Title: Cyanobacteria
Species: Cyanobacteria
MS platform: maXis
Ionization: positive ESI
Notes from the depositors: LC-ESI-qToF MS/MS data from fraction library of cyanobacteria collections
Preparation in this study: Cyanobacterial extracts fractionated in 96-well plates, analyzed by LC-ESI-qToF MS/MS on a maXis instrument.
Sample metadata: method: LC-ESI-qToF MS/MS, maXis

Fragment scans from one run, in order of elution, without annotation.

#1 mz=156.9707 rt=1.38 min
m/e abundance
147.001 124
146.005 393
137.001 179
125.012 187
116.005 999
113.963 97
107.997 178
106.998 578
98.992 138
97.995 450

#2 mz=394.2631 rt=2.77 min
m/e abundance
392.205 209
377.235 405
376.228 999
367.680 135
358.219 128
353.111 122
337.165 135
310.082 122
228.913 128
111.047 120

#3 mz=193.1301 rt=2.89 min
m/e abundance
187.060 920
181.095 920
178.098 872
176.057 983
163.073 999
147.054 888
144.017 983
135.116 872
133.099 888
98.079 999

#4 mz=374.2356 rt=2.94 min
m/e abundance
342.192 999
242.099 518
230.100 431
228.087 633
216.083 474
208.079 431
179.103 424
167.090 453
143.085 748
99.023 525

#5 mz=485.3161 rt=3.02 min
m/e abundance
483.217 404
470.280 999
466.309 331
430.297 517
413.261 421
360.185 365
305.084 320
295.065 337
123.085 399
110.071 382

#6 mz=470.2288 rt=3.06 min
m/e abundance
431.359 300
414.298 281
392.216 276
251.129 400
250.123 999
168.047 285
166.069 276
140.055 271
135.076 428
91.968 300

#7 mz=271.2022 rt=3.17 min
m/e abundance
253.130 374
231.078 421
197.044 353
193.124 999
189.028 353
185.100 360
183.107 442
182.946 360
135.098 387
108.924 353

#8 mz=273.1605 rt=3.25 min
m/e abundance
271.187 999
257.114 44
246.166 34
244.136 32
239.109 30
225.092 64
205.084 32
197.020 37
155.055 31
138.021 31

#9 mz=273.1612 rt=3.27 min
m/e abundance
271.188 999
271.131 85
247.090 52
243.903 73
233.155 80
200.022 51
167.027 57
165.134 51
142.863 49
103.963 64

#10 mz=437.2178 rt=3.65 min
m/e abundance
435.233 675
422.075 621
419.218 585
381.889 603
276.145 540
274.147 576
238.086 999
172.088 540
168.051 765
153.056 612

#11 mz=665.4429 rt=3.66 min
m/e abundance
632.568 412
604.759 412
562.875 403
492.162 495
487.981 412
453.188 403
438.197 470
437.191 999
425.155 462
271.157 479

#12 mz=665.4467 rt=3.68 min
m/e abundance
662.370 261
438.196 610
437.189 999
432.045 292
350.137 292
270.708 256
267.128 256
266.088 272
189.083 231
176.989 231

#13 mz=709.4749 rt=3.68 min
m/e abundance
664.112 235
626.989 235
439.192 341
438.195 760
437.193 999
436.067 258
317.057 226
305.118 226
270.973 272
147.078 239

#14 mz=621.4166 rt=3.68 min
m/e abundance
619.908 845
569.961 922
520.241 884
477.783 826
446.898 884
437.186 884
408.992 807
352.080 903
305.146 999
132.087 826

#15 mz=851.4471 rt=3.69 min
m/e abundance
808.004 29
801.729 29
612.773 27
497.529 28
439.203 106
438.195 370
437.193 999
291.191 26
248.095 28
179.071 27

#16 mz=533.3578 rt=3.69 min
m/e abundance
440.388 812
437.192 890
409.032 921
397.835 780
371.974 780
346.864 905
303.092 796
223.094 780
222.114 749
190.176 999

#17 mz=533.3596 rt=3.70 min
m/e abundance
482.986 795
451.415 795
384.038 863
348.169 999
324.997 880
283.204 795
253.158 863
151.032 795
142.010 779
133.983 762

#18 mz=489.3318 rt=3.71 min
m/e abundance
444.196 999
418.183 770
374.030 702
363.740 675
345.116 742
331.180 702
312.237 716
272.121 729
266.156 702
136.055 770

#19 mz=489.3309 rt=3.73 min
m/e abundance
484.776 684
478.705 711
453.658 670
411.079 670
331.180 999
271.127 752
191.157 629
188.924 698
117.070 629
102.943 643

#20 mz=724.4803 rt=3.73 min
m/e abundance
675.505 21
498.158 20
453.173 21
439.202 111
438.195 201
437.191 999
437.102 26
354.856 23
351.359 29
263.186 27

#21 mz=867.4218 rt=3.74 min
m/e abundance
638.146 21
456.173 79
455.169 127
454.173 317
453.166 999
438.197 32
437.195 90
432.516 21
167.040 22
89.998 24

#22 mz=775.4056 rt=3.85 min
m/e abundance
653.778 70
641.823 67
491.290 78
453.162 101
449.178 67
438.200 461
437.969 67
437.192 999
359.140 120
205.116 75

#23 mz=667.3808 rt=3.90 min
m/e abundance
665.411 127
437.182 127
347.171 90
346.172 229
345.165 999
311.187 75
188.053 66
168.050 62
166.069 62
149.060 78

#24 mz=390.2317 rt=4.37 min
m/e abundance
374.214 227
373.210 188
372.197 219
359.181 320
358.181 999
341.173 185
340.174 286
192.078 186
179.075 263
178.068 857

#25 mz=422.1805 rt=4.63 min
m/e abundance
390.201 453
343.097 436
342.111 436
341.097 999
309.110 420
307.111 811
294.108 591
277.080 403
248.117 480
222.095 397

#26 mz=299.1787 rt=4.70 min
m/e abundance
292.898 822
275.992 838
262.928 999
257.147 773
233.024 709
203.105 757
189.022 951
152.056 741
137.090 773
128.058 918

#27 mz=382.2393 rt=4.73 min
m/e abundance
301.147 848
272.913 848
227.963 867
221.110 829
195.121 980
189.039 829
173.097 829
165.126 905
154.080 999
107.097 962

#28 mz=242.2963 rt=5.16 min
m/e abundance
235.812 296
220.040 343
208.068 331
184.073 343
180.983 436
178.119 296
162.974 999
158.930 273
140.146 290
126.936 337

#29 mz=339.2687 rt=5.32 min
m/e abundance
337.237 999
337.107 347
336.972 329
326.712 360
303.945 341
292.887 465
242.913 298
220.971 471
213.090 391
156.032 310

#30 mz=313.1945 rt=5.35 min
m/e abundance
295.164 999
273.933 982
270.937 895
263.953 878
220.028 844
203.105 930
192.067 982
183.035 930
158.970 861
151.110 895

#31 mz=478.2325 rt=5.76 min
m/e abundance
433.158 585
375.128 716
366.237 999
344.255 797
264.185 625
260.138 535
230.192 716
213.170 605
145.096 727
93.040 595

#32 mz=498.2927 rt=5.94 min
m/e abundance
496.175 999
495.175 928
415.773 746
379.877 746
311.197 788
235.134 732
166.130 746
158.972 956
122.115 788
122.033 788

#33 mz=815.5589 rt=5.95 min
m/e abundance
729.395 817
552.544 853
497.275 817
346.197 817
325.141 781
311.113 817
179.148 763
158.975 763
135.054 999
112.024 799

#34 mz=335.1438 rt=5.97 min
m/e abundance
332.888 757
315.255 727
288.937 999
270.934 969
258.279 984
221.110 757
205.095 712
197.894 727
129.986 696
117.068 742

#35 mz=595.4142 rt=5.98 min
m/e abundance
563.914 905
546.209 905
386.183 961
335.125 848
305.167 999
291.197 999
285.177 867
274.896 867
237.018 829
149.057 867

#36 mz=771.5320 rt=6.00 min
m/e abundance
769.458 681
755.281 772
721.589 742
691.845 772
664.768 999
498.430 666
481.286 666
233.088 666
220.938 757
133.983 651

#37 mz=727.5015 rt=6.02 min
m/e abundance
723.488 544
717.372 533
664.722 544
641.355 577
604.425 566
553.911 610
449.240 555
375.193 533
335.120 999
111.047 544

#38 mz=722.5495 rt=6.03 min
m/e abundance
644.689 297
642.356 320
446.078 280
445.251 422
335.124 999
301.135 308
248.135 320
239.121 280
179.956 331
153.100 308

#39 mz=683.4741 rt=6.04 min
m/e abundance
681.326 267
609.959 271
409.306 267
407.213 393
402.224 460
319.187 291
304.907 271
301.140 999
268.894 301
219.173 262

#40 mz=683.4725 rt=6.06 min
m/e abundance
606.067 568
597.331 559
580.746 532
435.226 623
407.239 559
401.229 742
335.122 999
301.140 522
219.819 541
139.113 568

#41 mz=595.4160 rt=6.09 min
m/e abundance
509.269 286
469.764 222
465.516 226
331.162 258
317.116 999
301.139 367
275.120 266
263.070 314
213.069 230
140.082 210

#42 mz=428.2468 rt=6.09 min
m/e abundance
425.218 999
413.208 581
385.854 662
382.437 743
329.112 523
296.874 581
226.945 546
131.087 546
122.075 639
104.063 697

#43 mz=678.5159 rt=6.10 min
m/e abundance
561.639 298
403.200 333
402.231 386
401.228 999
390.167 386
359.218 280
350.032 350
283.231 292
262.983 286
239.087 286

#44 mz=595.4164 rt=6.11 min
m/e abundance
542.772 204
428.725 191
319.222 178
318.115 257
317.112 999
315.194 191
301.142 395
278.212 194
217.100 178
214.125 194

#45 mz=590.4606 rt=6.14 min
m/e abundance
573.393 689
469.221 493
463.654 360
317.111 455
315.187 424
309.252 379
309.204 512
301.141 999
262.093 348
177.114 480

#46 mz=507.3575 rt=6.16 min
m/e abundance
505.245 500
504.365 552
498.482 542
436.241 691
301.140 999
300.142 521
243.116 500
215.090 521
152.011 584
126.065 627

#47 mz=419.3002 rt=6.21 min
m/e abundance
377.166 753
343.200 889
330.887 684
321.202 780
315.987 711
293.141 999
271.170 670
158.065 670
151.012 657
112.051 807

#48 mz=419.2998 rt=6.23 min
m/e abundance
416.198 925
347.181 814
303.174 999
293.128 801
290.953 789
288.074 740
248.111 604
240.826 789
213.089 666
152.043 604

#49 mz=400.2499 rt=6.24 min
m/e abundance
398.194 573
397.255 609
397.194 999
377.166 585
301.138 719
246.158 622
215.052 573
203.170 585
161.049 707
120.080 719

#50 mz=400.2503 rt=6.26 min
m/e abundance
398.193 271
365.270 366
316.985 219
301.140 999
283.284 219
271.154 235
269.150 358
222.167 235
207.101 314
206.099 223

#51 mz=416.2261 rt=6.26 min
m/e abundance
410.836 652
405.160 652
372.953 652
371.248 610
359.271 694
336.193 652
333.167 916
325.159 624
302.143 999
137.916 763

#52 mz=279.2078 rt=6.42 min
m/e abundance
277.176 229
277.142 225
267.163 179
241.156 182
209.985 191
205.084 250
177.124 179
173.055 175
149.024 999
57.948 194

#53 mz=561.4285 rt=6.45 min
m/e abundance
505.309 760
467.807 675
427.243 675
424.897 661
294.071 704
288.919 999
269.070 675
242.100 661
176.035 661
86.950 760

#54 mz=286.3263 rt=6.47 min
m/e abundance
284.328 999
284.297 521
284.162 420
277.953 391
262.129 413
220.925 536
135.074 434
121.101 543
111.889 456
99.990 384

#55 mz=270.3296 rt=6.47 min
m/e abundance
238.955 691
238.915 720
235.036 999
191.105 647
158.900 720
155.112 632
140.957 691
105.070 897
95.942 779
83.866 632

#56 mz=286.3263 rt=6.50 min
m/e abundance
284.321 587
284.096 624
255.164 599
253.114 587
245.188 999
220.929 687
191.025 637
137.127 724
133.113 574
119.077 562

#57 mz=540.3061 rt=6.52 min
m/e abundance
538.260 808
537.304 999
507.495 554
489.489 481
457.874 527
450.431 472
427.725 527
400.230 509
236.127 472
109.088 481

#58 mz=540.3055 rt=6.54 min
m/e abundance
538.263 999
507.497 371
498.481 641
485.680 384
400.228 448
331.126 339
292.231 339
262.912 404
237.113 333
165.075 333

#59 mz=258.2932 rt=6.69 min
m/e abundance
242.101 947
241.142 947
230.881 841
227.131 999
227.083 929
215.140 981
203.988 912
174.031 841
162.975 859
133.062 947

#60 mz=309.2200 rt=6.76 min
m/e abundance
307.340 556
307.218 590
278.966 602
273.093 670
258.881 636
246.121 579
238.125 511
197.133 511
197.021 999
148.115 511
